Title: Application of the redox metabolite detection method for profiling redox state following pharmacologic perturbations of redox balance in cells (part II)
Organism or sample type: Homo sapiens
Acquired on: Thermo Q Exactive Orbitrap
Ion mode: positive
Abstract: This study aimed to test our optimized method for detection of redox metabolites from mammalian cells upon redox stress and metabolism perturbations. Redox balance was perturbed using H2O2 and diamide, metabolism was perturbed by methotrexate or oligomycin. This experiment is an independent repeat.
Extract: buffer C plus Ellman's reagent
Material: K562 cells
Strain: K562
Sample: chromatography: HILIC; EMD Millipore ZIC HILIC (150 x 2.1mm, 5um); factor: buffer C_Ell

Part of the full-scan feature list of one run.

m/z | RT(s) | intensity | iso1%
537.165 | 429 | 1.2e5 | -
215.139 | 429 | 1.0e5 | -
257.124 | 429 | 9.1e4 | -
116.104 | 431 | 6.0e5 | -
116.057 | 431 | 3.8e5 | -
352.061 | 431 | 3.5e5 | -
297.079 | 431 | 2.7e5 | -
234.982 | 431 | 2.6e5 | -
154.026 | 431 | 2.6e5 | -
451.006 | 431 | 2.2e5 | -
116.098 | 431 | 1.9e5 | -
556.005 | 431 | 1.7e5 | -
123.040 | 431 | 1.5e5 | -
172.096 | 431 | 1.4e5 | -
143.081 | 431 | 1.4e5 | -
445.129 | 431 | 1.3e5 | -
152.082 | 431 | 1.1e5 | -
225.084 | 431 | 1.1e5 | -
231.133 | 433 | 9.3e5 | 14
368.166 | 433 | 8.7e5 | 19
152.047 | 433 | 8.4e5 | -
384.143 | 433 | 7.3e5 | -
786.163 | 433 | 6.5e5 | 41
75.076 | 433 | 4.1e5 | -
245.149 | 433 | 3.6e5 | -
310.107 | 433 | 3.4e5 | -
253.115 | 433 | 3.3e5 | -
448.990 | 433 | 2.1e5 | -
536.165 | 433 | 2.0e5 | -
467.124 | 433 | 1.9e5 | -
406.125 | 433 | 1.9e5 | -
499.207 | 433 | 1.7e5 | -
390.147 | 433 | 1.6e5 | -
532.384 | 433 | 1.3e5 | -
248.016 | 433 | 1.3e5 | -
235.169 | 433 | 1.1e5 | -
830.125 | 433 | 9.7e4 | -
79.021 | 433 | 9.4e4 | -
308.069 | 433 | 5.7e4 | -
228.086 | 435 | 7.6e5 | -
